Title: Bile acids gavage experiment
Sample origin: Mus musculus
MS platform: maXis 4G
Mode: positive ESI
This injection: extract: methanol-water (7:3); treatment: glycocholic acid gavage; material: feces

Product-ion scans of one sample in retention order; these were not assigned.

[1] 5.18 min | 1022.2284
186.0785,"2.0"; 355.2609,"10.1"; 356.2666,"3.8"; 373.2712,"63.9"; 374.2750,"14.9";
375.2733,"2.9"; 391.2196,"3.1"; 391.2821,"100.0"; 392.2878,"21.6"; 393.2822,"4.5";
799.5728,"3.0"; 817.5834,"33.4"; 818.5855,"30.3"; 819.5822,"8.2"

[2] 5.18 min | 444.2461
84.0477,"5.7"; 95.0774,"8.9"; 122.0639,"9.3"; 130.0503,"10.4"; 138.0936,"100.0";
139.0954,"16.6"; 140.1093,"23.9"; 148.0670,"4.9"; 149.0946,"5.1"; 205.1550,"5.5";
207.1479,"29.5"; 251.1761,"30.3"; 274.1261,"4.9"; 279.1655,"8.4"

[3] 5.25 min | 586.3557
209.1311,"8.2"; 216.1011,"41.7"; 217.0976,"7.8"; 247.1700,"8.8"; 285.1249,"14.9";
299.1378,"12.6"; 301.1446,"8.8"; 329.1807,"24.9"; 330.1866,"10.7"; 353.2457,"13.9";
355.2614,"100.0"; 356.2662,"29.4"; 373.2717,"12.2"; 448.2428,"10.8"

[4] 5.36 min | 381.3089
91.0582,"19.8"; 135.0831,"76.9"; 149.0995,"24.1"; 151.0775,"100.0"; 163.0776,"72.2";
163.1099,"18.1"; 164.0734,"22.8"; 175.1142,"24.4"; 178.0890,"18.5"; 229.1949,"21.9";
257.1845,"22.1"; 275.2022,"22.7"; 346.2711,"64.4"; 347.2727,"18.6"

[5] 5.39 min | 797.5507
110.0754,"9.1"; 177.0562,"11.3"; 218.1720,"10.5"; 245.1513,"16.9"; 279.2282,"8.7";
337.2404,"14.2"; 353.2393,"10.9"; 355.2632,"100.0"; 356.2622,"38.0"; 373.2696,"69.6";
374.2754,"25.2"; 385.3375,"14.9"; 389.2620,"13.4"; 391.2892,"8.7"

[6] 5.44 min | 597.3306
162.0579,"5.2"; 177.0635,"5.3"; 180.1041,"22.4"; 210.0922,"53.2"; 211.0947,"11.2";
228.1004,"12.7"; 229.1134,"5.1"; 238.0863,"100.0"; 239.0893,"23.0"; 256.0957,"34.5";
257.1013,"8.9"; 323.1735,"36.1"; 324.1757,"12.2"; 351.1686,"13.4"

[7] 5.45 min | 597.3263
86.1014,"4.8"; 180.1009,"7.8"; 210.0910,"66.2"; 228.1001,"7.3"; 229.1543,"11.9";
238.0856,"100.0"; 239.0905,"16.1"; 256.0948,"23.9"; 257.1060,"5.6"; 293.2112,"4.8";
323.1745,"33.5"; 324.1778,"9.3"; 351.1691,"16.1"; 352.1642,"4.5"

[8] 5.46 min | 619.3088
289.9497,"19.0"; 293.2089,"13.6"; 329.0565,"19.3"; 353.9537,"15.8"; 393.9663,"13.7";
415.9658,"16.3"; 455.9821,"20.7"; 475.9937,"14.1"; 476.2599,"18.0"; 477.9906,"23.4";
522.2603,"18.5"; 540.0007,"100.0"; 558.0161,"19.5"; 619.3068,"85.7"

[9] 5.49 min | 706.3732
141.1053,"7.5"; 147.0455,"7.9"; 174.0586,"9.5"; 184.0743,"100.0"; 190.0456,"7.9";
192.0684,"13.9"; 193.0692,"8.7"; 208.0602,"13.3"; 337.2500,"10.5"; 338.2397,"14.7";
396.1822,"7.7"; 462.2662,"59.2"; 463.2720,"22.0"; 480.2727,"16.1"

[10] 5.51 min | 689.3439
126.0225,"13.5"; 150.0691,"8.8"; 174.0590,"11.0"; 192.0653,"13.3"; 199.1494,"9.6";
208.0669,"17.4"; 213.1623,"15.0"; 227.1444,"17.6"; 228.1486,"8.9"; 337.2470,"27.1";
462.2115,"9.1"; 462.2693,"100.0"; 463.2692,"19.4"; 464.2707,"10.6"

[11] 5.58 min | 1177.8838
162.1353,"3.7"; 203.1830,"4.0"; 207.1435,"4.3"; 313.1787,"3.6"; 357.2327,"6.5";
357.2782,"100.0"; 358.2817,"33.6"; 375.2877,"19.7"; 376.2926,"5.8"; 381.1330,"3.4";
392.0915,"3.4"; 501.1867,"3.8"; 526.2621,"3.5"; 785.5948,"10.4"

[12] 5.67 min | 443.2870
139.0777,"4.1"; 143.9913,"4.0"; 146.9950,"4.1"; 149.0987,"10.0"; 173.1055,"5.5";
177.0846,"4.0"; 183.1192,"9.3"; 189.1303,"5.1"; 199.0246,"4.4"; 207.1094,"5.5";
327.1460,"4.0"; 369.2990,"5.5"; 426.1977,"4.0"; 443.2868,"100.0"

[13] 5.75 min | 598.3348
146.0624,"5.5"; 162.0570,"100.0"; 163.0619,"19.5"; 180.1028,"46.6"; 181.1072,"7.9";
190.0499,"49.0"; 191.0542,"8.4"; 208.0617,"41.1"; 209.0634,"6.4"; 241.1615,"3.8";
303.1735,"11.3"; 337.2516,"4.1"; 355.2672,"6.9"; 373.2664,"3.6"

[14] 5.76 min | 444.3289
83.0554,"54.1"; 85.0326,"100.0"; 105.0733,"63.0"; 137.0756,"52.1"; 151.0807,"48.7";
152.0762,"60.3"; 153.1024,"94.6"; 170.0618,"65.1"; 199.1550,"59.6"; 235.0958,"96.6";
253.1909,"82.2"; 265.2084,"61.7"; 271.1355,"50.0"; 314.1755,"52.8"

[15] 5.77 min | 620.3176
135.1223,"11.8"; 230.0408,"100.0"; 251.2027,"13.4"; 289.9502,"19.1"; 331.9549,"19.2";
351.9585,"19.1"; 395.9778,"12.9"; 455.9788,"13.6"; 475.9940,"23.9"; 477.9854,"25.1";
493.9975,"12.9"; 540.0057,"78.4"; 541.0015,"16.6"; 558.0081,"23.5"

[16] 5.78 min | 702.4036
116.0724,"6.2"; 184.0749,"77.8"; 185.0791,"6.3"; 199.1803,"4.9"; 229.1519,"11.9";
287.1742,"7.6"; 315.1643,"5.3"; 333.1783,"100.0"; 334.1838,"30.0"; 337.2301,"10.2";
462.2622,"3.8"; 474.2540,"14.7"; 475.2590,"8.1"; 587.3449,"5.4"

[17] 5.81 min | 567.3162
116.0720,"5.9"; 198.0916,"53.8"; 199.0970,"7.7"; 226.0458,"4.5"; 226.0858,"100.0";
227.0901,"17.0"; 229.1522,"7.0"; 251.1049,"4.2"; 283.1810,"3.6"; 311.1821,"3.8";
312.1799,"4.5"; 339.1598,"4.8"; 362.2268,"4.0"; 523.3019,"3.7"

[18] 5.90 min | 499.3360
84.0930,"4.6"; 121.1145,"5.6"; 123.0828,"6.8"; 143.1157,"5.2"; 149.1000,"9.2";
149.1364,"6.2"; 187.1474,"5.6"; 192.1294,"4.9"; 213.1605,"7.0"; 229.2016,"6.4";
413.2781,"5.5"; 481.2926,"6.9"; 497.3225,"15.3"; 499.3366,"100.0"

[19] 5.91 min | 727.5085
184.0754,"10.5"; 245.0797,"7.1"; 269.1464,"6.5"; 280.2325,"7.7"; 335.1805,"9.1";
335.2204,"25.5"; 336.2197,"6.9"; 337.1674,"7.7"; 337.2316,"100.0"; 338.2444,"14.4";
340.2541,"7.5"; 364.2219,"11.1"; 413.2648,"19.1"; 415.2694,"8.7"

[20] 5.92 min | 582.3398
146.0616,"100.0"; 147.0636,"5.5"; 174.0573,"36.0"; 175.0605,"4.7"; 192.0663,"31.7";
355.2624,"2.7"

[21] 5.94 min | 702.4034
116.0712,"4.4"; 158.1181,"3.4"; 184.0735,"83.0"; 185.0774,"6.0"; 227.1733,"4.5";
229.1532,"7.9"; 287.1729,"12.4"; 288.1744,"3.2"; 297.1626,"3.4"; 333.1782,"100.0";
334.1818,"24.7"; 337.2306,"3.6"; 446.2622,"7.5"; 474.2563,"11.9"

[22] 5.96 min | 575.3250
116.0744,"9.1"; 124.1162,"7.5"; 142.9437,"5.6"; 158.1007,"11.5"; 172.1188,"6.8";
206.1009,"15.2"; 229.1553,"22.8"; 271.1792,"100.0"; 272.1839,"24.4"; 273.1813,"7.0";
299.1732,"41.7"; 300.1714,"14.7"; 319.1802,"26.9"; 347.1807,"7.2"

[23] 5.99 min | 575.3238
86.0987,"5.8"; 116.0771,"6.0"; 124.1171,"7.3"; 158.1000,"18.0"; 172.1159,"14.4";
173.1339,"5.8"; 206.1003,"12.1"; 229.1554,"13.5"; 271.1792,"100.0"; 272.1823,"20.4";
299.1734,"29.2"; 319.1837,"14.7"; 320.1930,"9.1"; 347.1754,"6.2"

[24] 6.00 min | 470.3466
98.9853,"3.4"; 104.1115,"16.9"; 119.0958,"2.9"; 121.1052,"3.7"; 125.0039,"10.5";
157.1027,"4.1"; 175.1556,"2.7"; 184.0756,"100.0"; 185.0745,"8.5"; 186.0806,"3.4";
258.1088,"4.1"; 285.2417,"4.5"; 450.2910,"2.9"; 470.3441,"6.4"

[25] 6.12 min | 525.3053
119.0889,"8.4"; 121.1075,"7.5"; 147.0882,"6.4"; 151.0804,"15.8"; 184.0757,"100.0";
185.0792,"6.4"; 205.1238,"7.4"; 269.1651,"27.7"; 271.1670,"5.9"; 297.1570,"6.4";
298.1588,"6.0"; 318.2030,"7.2"; 341.3119,"7.2"; 361.2789,"5.7"

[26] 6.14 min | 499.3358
107.0919,"5.4"; 109.1036,"6.0"; 115.0557,"4.3"; 126.0259,"5.3"; 128.0182,"4.0";
140.0776,"5.5"; 165.0592,"5.2"; 176.1257,"4.5"; 242.0302,"4.5"; 260.9823,"4.5";
349.2327,"4.4"; 357.1973,"4.6"; 497.3134,"6.0"; 499.3372,"100.0"

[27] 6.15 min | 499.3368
93.0749,"4.1"; 124.0458,"5.0"; 148.9286,"4.6"; 157.1062,"4.2"; 174.1055,"4.4";
177.0932,"6.3"; 300.2628,"5.5"; 383.3345,"4.2"; 399.2556,"4.9"; 479.3102,"9.7";
481.3234,"10.9"; 497.3158,"13.3"; 497.3518,"14.1"; 499.3396,"100.0"

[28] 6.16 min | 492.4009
86.1016,"5.5"; 104.1107,"24.3"; 125.0032,"4.4"; 149.0965,"10.9"; 171.1183,"5.8";
184.0740,"100.0"; 185.0756,"5.7"; 185.1286,"5.2"; 187.1445,"5.6"; 189.1284,"13.4";
191.1437,"4.4"; 203.1433,"5.0"; 311.2564,"6.1"; 421.3549,"6.9"

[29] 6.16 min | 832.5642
216.0640,"5.4"; 299.2564,"70.8"; 300.2632,"19.8"; 357.2775,"4.7"; 379.2260,"7.1";
422.2656,"29.3"; 423.2661,"7.4"; 437.1945,"16.9"; 438.2018,"9.7"; 440.2153,"3.4";
440.2747,"100.0"; 441.2005,"3.2"; 441.2772,"26.3"; 442.2799,"5.2"

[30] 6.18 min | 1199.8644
410.3244,"4.1"; 411.3287,"2.3"; 415.2797,"77.6"; 416.2837,"20.3"; 417.2862,"3.0";
433.2902,"14.2"; 434.2935,"3.4"; 785.5922,"3.6"; 786.5944,"4.0"; 787.6003,"2.0";
807.5732,"100.0"; 808.5764,"52.9"; 809.5804,"15.4"; 810.5859,"2.4"

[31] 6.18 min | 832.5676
216.0637,"4.1"; 268.2620,"5.2"; 299.2567,"58.8"; 300.2605,"12.2"; 379.2211,"7.0";
422.2648,"22.0"; 423.2673,"5.4"; 437.1945,"4.1"; 440.2754,"100.0"; 441.2814,"19.2";
442.2884,"2.5"

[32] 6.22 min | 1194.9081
357.2757,"12.9"; 358.2812,"3.5"; 375.2887,"8.9"; 410.3256,"32.9"; 411.3270,"10.7";
413.2612,"9.9"; 415.2802,"100.0"; 416.2824,"5.9"; 433.2918,"15.3"; 785.5922,"19.6";
786.5956,"14.6"; 787.5992,"3.2"; 807.5728,"69.4"; 808.5688,"7.9"

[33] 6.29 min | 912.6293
184.0741,"100.0"; 185.0786,"6.8"; 520.3372,"91.7"; 521.3384,"26.3"; 522.3383,"4.6"

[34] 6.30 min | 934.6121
184.0729,"2.7"; 357.2755,"2.1"; 363.2830,"2.0"; 483.2447,"15.4"; 484.2491,"4.0";
520.3275,"2.5"; 522.3186,"2.5"; 541.2977,"2.3"; 542.3191,"100.0"; 543.3206,"27.6";
544.3261,"6.4"

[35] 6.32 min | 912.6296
86.1022,"3.2"; 184.0742,"100.0"; 185.0790,"8.4"; 192.0717,"3.9"; 279.2280,"3.5";
462.2606,"2.9"; 519.3431,"3.1"; 520.2629,"4.8"; 520.3372,"68.7"; 521.3418,"22.5";
522.2584,"8.8"; 524.4200,"2.8"; 542.3168,"8.2"; 543.3256,"7.5"

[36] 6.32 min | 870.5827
184.0722,"4.7"; 306.2401,"5.1"; 306.2775,"100.0"; 307.2812,"23.3"; 337.2712,"31.5";
338.2778,"6.9"; 357.2834,"4.5"; 393.2590,"6.3"; 415.2817,"4.3"; 460.2825,"11.5";
475.2454,"4.7"; 478.2896,"60.2"; 479.2924,"14.4"; 499.3332,"4.8"

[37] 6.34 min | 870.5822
216.0625,"7.0"; 263.2381,"4.1"; 306.2775,"81.4"; 307.2820,"8.0"; 337.2726,"43.7";
338.2718,"8.6"; 339.2878,"7.2"; 357.2831,"5.8"; 460.2818,"19.8"; 461.2852,"7.3";
478.2912,"100.0"; 479.2962,"25.2"; 481.2848,"4.1"; 481.3185,"4.1"

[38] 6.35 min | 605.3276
98.9874,"2.8"; 116.0741,"2.1"; 207.0030,"2.2"; 214.0479,"100.0"; 215.0493,"7.6";
216.0553,"4.6"; 229.0858,"3.4"; 314.1860,"2.2"; 330.2689,"2.2"; 413.2629,"20.0";
414.2697,"5.0"; 415.2658,"2.9"; 431.2718,"4.4"; 605.3318,"13.3"

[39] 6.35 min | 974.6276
184.0748,"2.8"; 192.0662,"100.0"; 193.0691,"12.6"; 306.2760,"4.2"; 355.2616,"14.9";
356.2638,"5.8"; 500.2737,"3.4"; 501.2632,"2.7"; 546.3108,"2.5"; 564.3309,"6.8";
582.3449,"11.5"; 583.3665,"2.3"; 604.3242,"17.7"; 605.3245,"5.9"

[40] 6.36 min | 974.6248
146.0618,"5.9"; 192.0664,"100.0"; 193.0730,"11.2"; 355.2618,"26.9"; 356.2621,"5.4";
520.3339,"16.2"; 521.3463,"4.5"; 542.3250,"19.7"; 546.3150,"5.9"; 564.3350,"6.4";
582.3388,"7.0"; 583.3387,"4.5"; 604.3263,"25.4"; 605.3268,"10.2"

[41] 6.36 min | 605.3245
104.1132,"3.0"; 140.0685,"3.2"; 151.1533,"2.3"; 214.0470,"100.0"; 215.0505,"15.0";
319.1917,"2.1"; 395.2670,"2.2"; 413.2627,"32.8"; 414.2679,"17.0"; 415.2844,"3.7";
431.2719,"2.4"; 605.3218,"13.0"

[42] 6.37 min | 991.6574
104.1091,"11.6"; 146.0613,"9.4"; 192.0653,"100.0"; 193.0663,"14.7"; 355.2721,"8.5";
498.2927,"9.7"; 520.3381,"35.4"; 521.3431,"19.1"; 542.3179,"57.3"; 543.3199,"8.6";
564.3342,"8.5"; 582.3435,"24.3"; 599.3549,"9.4"; 604.3280,"19.0"

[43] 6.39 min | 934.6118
104.1104,"9.4"; 483.2438,"11.7"; 484.2470,"2.4"; 520.3383,"4.0"; 542.3184,"100.0";
543.3206,"24.4"; 544.3275,"5.5"

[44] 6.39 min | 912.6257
104.1112,"12.3"; 184.0740,"8.2"; 483.2472,"7.2"; 502.3249,"3.5"; 520.3364,"100.0";
521.3403,"25.2"; 522.3430,"4.5"; 542.3196,"23.4"; 543.3236,"7.9"

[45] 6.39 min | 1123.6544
104.1077,"2.5"; 258.0570,"2.3"; 478.2911,"2.1"; 483.2467,"8.1"; 484.2635,"3.5";
520.3383,"13.9"; 521.3345,"7.8"; 522.3496,"2.7"; 542.2339,"5.6"; 542.3187,"100.0";
543.2716,"4.8"; 543.3196,"32.4"; 544.3234,"4.4"; 1121.5863,"2.2"

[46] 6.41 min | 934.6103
104.1121,"8.3"; 483.2442,"10.8"; 484.2504,"2.9"; 520.3394,"3.1"; 521.3361,"2.2";
542.3188,"100.0"; 543.3220,"34.1"; 544.3385,"8.3"

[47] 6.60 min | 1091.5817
177.0533,"5.5"; 184.0667,"6.8"; 227.1238,"4.6"; 413.2735,"4.6"; 459.2396,"4.4";
496.3398,"100.0"; 497.3408,"33.1"; 498.2876,"6.4"; 498.3434,"11.7"; 518.3241,"43.1";
519.3233,"15.1"; 614.2680,"4.6"; 760.8536,"4.7"; 895.8574,"4.4"

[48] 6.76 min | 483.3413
104.1106,"28.5"; 105.1131,"5.9"; 125.0007,"32.4"; 135.0066,"6.3"; 174.0586,"6.8";
181.0249,"12.1"; 184.0733,"56.6"; 211.1173,"5.5"; 238.0958,"6.7"; 240.1022,"7.4";
308.2914,"30.3"; 309.2960,"17.2"; 339.2730,"8.3"; 483.3447,"100.0"

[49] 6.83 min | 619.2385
148.0055,"100.0"; 149.0068,"20.0"; 319.2190,"25.9"; 339.2910,"29.4"; 393.2327,"17.5";
395.2484,"54.4"; 477.9821,"28.8"; 484.2491,"67.3"; 502.2513,"33.1"; 503.2610,"26.2";
520.2735,"62.2"; 521.2859,"24.5"; 540.0055,"50.3"; 558.0151,"32.2"

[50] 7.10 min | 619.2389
148.0064,"89.8"; 289.9365,"26.0"; 317.2080,"29.5"; 321.2412,"50.0"; 349.2326,"35.8";
377.2392,"27.3"; 393.9663,"29.9"; 395.2552,"98.5"; 455.9840,"50.0"; 477.9907,"37.6";
484.2381,"57.8"; 502.2556,"92.4"; 520.2675,"100.0"; 539.9990,"64.2"

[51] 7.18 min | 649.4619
121.1067,"5.9"; 163.1477,"5.9"; 173.1243,"5.4"; 184.0748,"5.8"; 269.1350,"5.7";
313.1178,"7.0"; 337.2424,"10.1"; 377.1908,"5.6"; 395.2584,"6.2"; 419.2705,"5.6";
520.2787,"7.1"; 536.2565,"7.2"; 647.4362,"9.3"; 649.4618,"100.0"

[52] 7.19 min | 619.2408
148.0070,"100.0"; 173.0915,"12.3"; 393.9710,"14.1"; 395.2551,"40.8"; 396.2545,"12.6";
477.9876,"34.0"; 484.2495,"60.8"; 502.2545,"39.3"; 503.2668,"26.0"; 520.2670,"31.7";
521.2781,"11.7"; 538.2697,"18.9"; 540.0016,"31.1"; 558.0208,"23.5"

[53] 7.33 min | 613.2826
202.0834,"12.0"; 209.1383,"9.6"; 227.1372,"9.1"; 279.2367,"10.0"; 313.1479,"19.7";
319.2228,"65.9"; 320.2382,"12.6"; 325.1562,"10.1"; 337.2512,"43.7"; 462.2615,"100.0";
463.2725,"34.1"; 480.2742,"29.6"; 481.2739,"9.4"; 498.2859,"11.9"

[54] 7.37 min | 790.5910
184.0752,"18.4"; 346.2735,"4.3"; 347.2740,"2.3"; 465.2897,"2.6"; 466.3053,"4.6";
467.3118,"100.0"; 468.3181,"28.7"; 469.3160,"2.9"

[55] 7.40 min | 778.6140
133.0895,"2.4"; 136.0779,"3.3"; 146.9847,"3.7"; 184.0741,"86.6"; 265.2518,"2.4";
313.2775,"2.5"; 319.2263,"3.0"; 345.2381,"2.4"; 346.2668,"2.9"; 439.3146,"3.0";
455.3308,"100.0"; 455.4332,"2.5"; 456.3329,"32.3"; 457.3470,"3.2"

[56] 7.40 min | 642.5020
177.1184,"3.9"; 293.2081,"3.2"; 294.1878,"2.8"; 317.2033,"4.1"; 319.2210,"23.4";
320.2255,"6.4"; 323.2771,"2.6"; 341.2076,"7.1"; 345.2345,"14.3"; 346.2703,"100.0";
347.2712,"13.4"; 542.2542,"10.5"; 543.2713,"2.5"; 640.4847,"2.6"

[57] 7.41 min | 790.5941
184.0740,"100.0"; 186.0780,"5.7"; 191.1085,"5.0"; 249.1685,"5.8"; 324.2573,"5.4";
345.2329,"7.5"; 346.2672,"12.2"; 375.2470,"4.5"; 437.1996,"4.6"; 465.2922,"7.6";
467.3108,"90.5"; 468.3168,"51.9"; 469.3135,"6.1"; 491.2690,"9.5"

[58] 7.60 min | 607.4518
133.1014,"3.0"; 159.1175,"3.7"; 165.0930,"16.4"; 184.0424,"3.2"; 184.0728,"4.0";
251.1284,"3.5"; 280.2309,"3.5"; 293.2086,"4.9"; 337.2315,"64.5"; 338.2342,"11.9";
339.2310,"5.4"; 359.2810,"3.1"; 462.2212,"3.3"; 607.4468,"100.0"

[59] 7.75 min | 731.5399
184.0741,"44.9"; 185.0777,"3.4"; 377.2650,"100.0"; 378.2692,"26.8"; 379.2726,"3.1"

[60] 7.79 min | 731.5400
184.0747,"40.3"; 376.3194,"2.2"; 377.2072,"2.3"; 377.2649,"100.0"; 378.2694,"22.4";
379.2697,"4.6"

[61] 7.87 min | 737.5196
184.0748,"43.8"; 191.1273,"14.6"; 235.1539,"6.5"; 337.2676,"9.9"; 377.2586,"48.0";
378.2658,"100.0"; 379.2710,"82.6"; 380.2730,"44.8"; 383.2448,"7.7"; 385.2578,"7.5";
411.1982,"27.2"; 412.1943,"12.6"; 599.5057,"18.7"; 600.5050,"8.8"

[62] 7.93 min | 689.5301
181.0848,"2.2"; 184.0740,"21.7"; 189.0010,"2.4"; 225.0429,"3.3"; 335.1534,"6.2";
335.2536,"18.9"; 336.2567,"5.7"; 337.0949,"2.1"; 377.1821,"2.8"; 377.2653,"100.0";
378.2679,"27.6"; 379.2736,"4.4"; 549.4868,"2.6"

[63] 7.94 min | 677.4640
89.0628,"5.5"; 103.0744,"4.5"; 109.1080,"4.4"; 133.0865,"3.3"; 184.0742,"11.1";
197.0842,"4.9"; 207.0059,"3.6"; 321.2402,"4.2"; 322.2480,"5.4"; 323.1031,"3.8";
323.1929,"100.0"; 324.2015,"22.7"; 377.2586,"9.1"; 379.2054,"3.3"

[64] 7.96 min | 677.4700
103.0815,"6.4"; 137.0996,"4.5"; 147.0999,"4.5"; 177.1146,"4.3"; 184.0779,"4.8";
321.2408,"12.9"; 322.2418,"8.9"; 323.1094,"4.3"; 323.1928,"100.0"; 324.2005,"13.4";
353.1644,"4.4"; 363.1607,"4.1"; 377.2646,"9.3"; 378.2749,"4.3"

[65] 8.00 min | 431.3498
83.0474,"2.2"; 108.0611,"2.1"; 123.0847,"16.0"; 123.1182,"2.7"; 151.0771,"100.0";
152.0795,"10.1"; 165.0920,"4.4"; 171.1156,"2.5"; 182.1128,"2.5"; 233.0893,"2.6";
265.1441,"2.6"; 312.2903,"3.0"; 317.1805,"2.2"

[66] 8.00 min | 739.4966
86.1007,"16.8"; 116.0742,"28.7"; 120.0845,"34.3"; 147.1019,"15.0"; 184.0730,"83.2";
233.1630,"37.8"; 262.1623,"10.1"; 263.1382,"100.0"; 323.1892,"11.9"; 364.2816,"15.1";
459.3520,"43.5"; 460.3490,"15.8"; 599.4961,"17.0"; 600.5064,"11.5"

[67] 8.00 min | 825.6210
89.0653,"8.5"; 146.9902,"7.3"; 184.0746,"48.0"; 205.0767,"5.9"; 213.1684,"6.0";
222.1203,"5.5"; 250.1461,"6.0"; 323.1920,"6.6"; 341.3074,"7.6"; 377.2617,"11.8";
378.2670,"7.0"; 471.3438,"100.0"; 472.3388,"53.4"; 822.5912,"5.6"

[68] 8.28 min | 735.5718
133.0861,"5.5"; 149.0889,"2.1"; 177.1142,"2.1"; 184.0378,"3.7"; 184.0747,"91.6";
185.0798,"10.8"; 186.0736,"2.5"; 377.2654,"10.4"; 379.1663,"2.1"; 379.2314,"2.5";
379.2787,"100.0"; 380.2845,"25.0"; 381.2899,"5.0"; 481.3388,"2.3"

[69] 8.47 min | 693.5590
163.1569,"3.2"; 178.1277,"3.1"; 184.0745,"100.0"; 214.1450,"3.0"; 263.2005,"3.3";
279.2264,"4.4"; 325.2109,"12.1"; 331.1473,"3.3"; 334.2433,"3.5"; 337.2737,"49.4";
338.2693,"8.6"; 379.2793,"38.0"; 380.2851,"4.3"; 381.2850,"4.5"

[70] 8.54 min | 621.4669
237.1147,"27.8"; 264.2576,"26.4"; 289.9424,"22.9"; 291.9384,"20.1"; 337.2331,"44.4";
351.9556,"20.3"; 393.9576,"20.1"; 393.9854,"24.6"; 395.2508,"22.9"; 455.9909,"43.6";
475.9876,"22.6"; 532.5005,"19.5"; 540.0109,"100.0"; 621.4634,"84.8"

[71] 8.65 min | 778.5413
103.0773,"3.5"; 133.0902,"3.0"; 146.9828,"10.3"; 184.0738,"100.0"; 185.0777,"6.1";
205.1423,"3.5"; 385.2762,"4.4"; 595.4693,"3.9"; 597.4772,"6.5"; 598.4796,"3.3";
637.5485,"5.7"; 639.5643,"2.7"; 721.4707,"3.5"; 778.5326,"3.6"

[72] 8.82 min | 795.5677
86.0987,"2.8"; 89.0642,"3.8"; 101.0657,"6.2"; 103.0861,"3.6"; 133.0912,"10.4";
147.1016,"6.5"; 164.0071,"2.8"; 177.1146,"7.4"; 184.0743,"100.0"; 185.0794,"13.6";
191.1265,"3.3"; 266.1808,"3.3"; 413.2235,"2.7"; 727.5723,"4.5"

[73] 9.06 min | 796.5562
89.0637,"4.8"; 103.0786,"4.3"; 117.0910,"7.0"; 129.0949,"5.9"; 133.0856,"15.2";
147.0983,"6.1"; 159.1354,"6.7"; 161.1124,"4.6"; 164.0090,"7.7"; 177.1122,"6.4";
184.0748,"100.0"; 185.0665,"4.5"; 509.2972,"4.5"; 794.4944,"10.4"

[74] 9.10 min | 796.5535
89.0646,"7.0"; 101.0658,"9.6"; 103.0793,"5.7"; 133.0882,"19.5"; 161.1202,"6.7";
177.1110,"11.3"; 184.0745,"100.0"; 185.0790,"13.2"; 191.1303,"7.5"; 219.1589,"6.4";
223.1384,"5.3"; 519.3212,"5.6"; 727.5863,"7.2"; 794.5162,"17.8"

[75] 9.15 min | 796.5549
89.0620,"7.1"; 103.0801,"9.6"; 133.0881,"13.4"; 146.9877,"5.0"; 147.1045,"17.8";
167.9826,"5.6"; 177.1130,"11.6"; 184.0748,"100.0"; 191.1305,"12.1"; 205.1423,"8.9";
219.1561,"9.1"; 235.1533,"6.4"; 277.1945,"5.3"; 794.4798,"5.8"

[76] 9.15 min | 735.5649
97.0669,"5.1"; 131.0710,"5.3"; 133.0887,"17.8"; 147.1007,"8.4"; 166.0923,"5.6";
177.1127,"15.4"; 184.0345,"6.3"; 184.0746,"100.0"; 185.0782,"13.1"; 191.1305,"8.0";
194.1207,"7.6"; 203.1621,"4.8"; 315.1766,"6.3"; 417.2491,"4.9"

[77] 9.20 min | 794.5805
87.0462,"4.3"; 103.0815,"9.9"; 133.0888,"20.6"; 134.0952,"3.5"; 145.1228,"5.6";
147.1044,"11.2"; 177.1172,"5.9"; 184.0744,"100.0"; 185.0760,"6.3"; 191.1285,"8.2";
205.1453,"8.0"; 651.5377,"5.5"; 666.4846,"5.7"; 727.5671,"3.9"

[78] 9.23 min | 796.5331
103.0782,"10.8"; 133.0885,"23.4"; 145.0883,"6.4"; 147.1024,"8.9"; 177.1131,"12.5";
184.0748,"100.0"; 185.0753,"6.7"; 191.1285,"8.8"; 235.1532,"8.0"; 249.1645,"5.7";
297.1833,"5.7"; 653.5563,"7.1"; 794.5164,"8.7"; 794.6028,"6.5"

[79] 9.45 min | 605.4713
113.0581,"5.6"; 133.0872,"11.0"; 148.9339,"4.9"; 157.0185,"4.7"; 159.1204,"6.7";
200.9479,"6.6"; 294.8763,"4.7"; 307.2198,"64.3"; 308.2197,"4.8"; 321.2425,"16.2";
322.2535,"5.9"; 336.9270,"4.6"; 447.3955,"4.9"; 605.4760,"100.0"

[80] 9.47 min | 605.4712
130.0480,"2.7"; 147.1151,"2.6"; 191.1093,"3.7"; 200.9552,"5.7"; 209.0891,"2.7";
307.2224,"24.6"; 308.2272,"4.3"; 309.1208,"3.5"; 321.2394,"11.2"; 322.2403,"3.0";
336.9232,"2.7"; 584.4612,"2.6"; 603.3544,"3.2"; 605.4711,"100.0"

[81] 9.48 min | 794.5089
89.0650,"4.9"; 133.0924,"7.9"; 147.1070,"4.9"; 175.1315,"4.9"; 177.1121,"12.3";
184.0748,"100.0"; 185.0749,"9.3"; 191.1268,"8.1"; 205.1451,"3.8"; 213.1091,"4.3";
257.1329,"5.7"; 271.1485,"4.0"; 651.5250,"3.9"; 794.5074,"11.3"

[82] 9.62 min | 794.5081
101.0640,"6.7"; 103.0830,"9.8"; 133.0896,"19.1"; 146.9848,"7.3"; 147.1048,"8.6";
158.0943,"7.5"; 159.1368,"8.4"; 177.1150,"11.1"; 184.0737,"100.0"; 191.1308,"7.6";
205.1433,"8.4"; 209.1373,"7.4"; 227.1220,"6.9"; 794.5068,"21.5"

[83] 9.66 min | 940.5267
307.2022,"2.3"; 481.2823,"100.0"; 482.2842,"34.4"; 483.2866,"6.1"; 745.4827,"2.1";
746.4841,"3.2"; 804.5486,"15.0"; 805.5657,"3.7"; 808.5585,"2.0"

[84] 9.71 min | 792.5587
89.0657,"20.3"; 133.0872,"22.2"; 184.0747,"100.0"; 191.1328,"21.9"; 205.1452,"21.6";
226.9511,"10.6"; 235.1559,"12.2"; 459.2971,"16.3"; 651.5312,"11.1"; 725.5485,"17.7";
782.5645,"11.1"; 790.5201,"15.0"; 790.5950,"14.2"; 792.5561,"15.2"

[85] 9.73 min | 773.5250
120.9686,"6.9"; 133.0881,"9.7"; 164.0109,"16.9"; 177.1127,"10.7"; 184.0745,"100.0";
185.0749,"8.1"; 191.1291,"13.6"; 233.1753,"5.4"; 463.2167,"5.6"; 629.5475,"5.4";
729.4796,"11.9"; 731.5001,"5.4"; 770.4988,"11.2"; 773.5264,"6.5"

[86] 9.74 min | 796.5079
85.0719,"5.6"; 146.9834,"8.1"; 147.1007,"11.1"; 164.0086,"6.8"; 177.1113,"16.4";
184.0737,"100.0"; 191.1262,"8.2"; 197.0769,"6.0"; 459.2994,"7.1"; 611.4965,"5.8";
728.5225,"9.7"; 794.5043,"11.0"; 794.5938,"6.9"; 796.5185,"6.8"

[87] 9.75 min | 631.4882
101.0777,"5.8"; 132.9920,"6.3"; 173.1315,"5.6"; 189.1642,"4.1"; 192.1392,"4.7";
321.2459,"26.9"; 322.2405,"12.7"; 333.2386,"100.0"; 334.2383,"14.8"; 341.0515,"4.1";
383.2415,"4.3"; 441.2216,"4.1"; 629.6244,"4.2"; 631.4885,"18.5"

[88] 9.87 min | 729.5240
133.0842,"9.1"; 146.9835,"100.0"; 147.1035,"12.3"; 175.1021,"8.5"; 177.1112,"8.6";
184.0757,"68.8"; 213.1130,"9.6"; 235.1274,"9.4"; 523.4642,"27.3"; 545.4517,"8.6";
546.4586,"10.8"; 668.4963,"8.6"; 669.4355,"15.9"; 686.4366,"14.1"

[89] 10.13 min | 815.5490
89.0641,"9.6"; 101.0597,"8.5"; 117.0927,"9.9"; 133.0924,"14.2"; 147.1046,"26.5";
164.0079,"20.2"; 177.1154,"8.6"; 184.0741,"100.0"; 189.1485,"8.3"; 263.1889,"8.2";
410.8534,"8.1"; 505.3364,"19.6"; 621.4158,"9.1"; 815.5478,"11.3"

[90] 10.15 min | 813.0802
117.0951,"7.6"; 147.1058,"6.6"; 175.1344,"12.7"; 177.1137,"13.6"; 184.0752,"100.0";
189.1510,"7.3"; 205.1442,"6.5"; 233.1796,"9.1"; 273.1838,"7.8"; 291.2157,"10.5";
331.2302,"8.1"; 447.2947,"8.5"; 809.5857,"15.3"; 810.5935,"18.8"

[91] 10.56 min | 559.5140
101.0660,"4.0"; 135.0067,"7.5"; 149.0219,"6.1"; 158.9668,"7.4"; 165.0913,"4.4";
216.9245,"4.4"; 223.0957,"3.8"; 226.9530,"6.3"; 232.0596,"3.7"; 232.1047,"3.9";
243.0358,"3.8"; 353.1659,"4.1"; 515.4048,"3.9"; 559.5125,"100.0"
